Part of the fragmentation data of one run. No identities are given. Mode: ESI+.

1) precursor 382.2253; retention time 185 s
strong (>30%): 373.213
medium (5-30%): 188.102 210.118 232.129 276.154 370.737 371.235 373.716 374.212 382.229

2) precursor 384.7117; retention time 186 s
strong (>30%): 373.214 373.714 384.706
medium (5-30%): 188.103 232.133 254.143 374.217 374.717 382.228 382.721

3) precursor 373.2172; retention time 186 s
strong (>30%): 133.086 177.113 362.223 362.724 373.214
medium (5-30%): 166.090 188.102 199.124 210.117 221.139

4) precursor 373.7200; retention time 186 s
strong (>30%): 133.085 166.089 177.112 188.103 210.116 232.128 362.723 363.224 373.715
medium (5-30%): 254.145

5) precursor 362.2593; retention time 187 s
strong (>30%): 124.083 133.086 155.103 163.077 177.109 308.221 309.224 326.230 329.095
medium (5-30%): 327.233

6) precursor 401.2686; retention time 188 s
strong (>30%): 384.236 392.750 395.227 395.729
medium (5-30%): 133.086 177.113 384.736 393.251 393.751 396.230

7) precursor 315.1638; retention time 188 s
strong (>30%): 107.050 133.065
medium (5-30%): 105.034 105.070 108.053 115.055 121.065 149.061 177.094 191.104

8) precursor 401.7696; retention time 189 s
strong (>30%): 384.236 392.749 395.227
medium (5-30%): 133.086 177.112 188.104 254.142 384.737 393.251 395.729

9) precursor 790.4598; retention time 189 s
strong (>30%): 107.050 229.151 393.212 769.475 786.493 787.495 788.492
medium (5-30%): 167.050 186.056 645.152

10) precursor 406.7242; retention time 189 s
strong (>30%): 395.227 395.729 396.230 403.739 406.722
medium (5-30%): 133.087 144.077 188.107 404.240 404.742

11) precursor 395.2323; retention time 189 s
strong (>30%): 133.086 177.112 210.116 221.139 384.236 384.738 392.749 393.247
medium (5-30%): 188.104 254.142

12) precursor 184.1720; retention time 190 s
strong (>30%): 184.170
medium (5-30%): 97.966 124.986 127.113 127.975 141.959 155.070 156.142 157.139 163.114

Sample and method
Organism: Homo sapiens
MS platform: maXis
Material: skin swab
Title: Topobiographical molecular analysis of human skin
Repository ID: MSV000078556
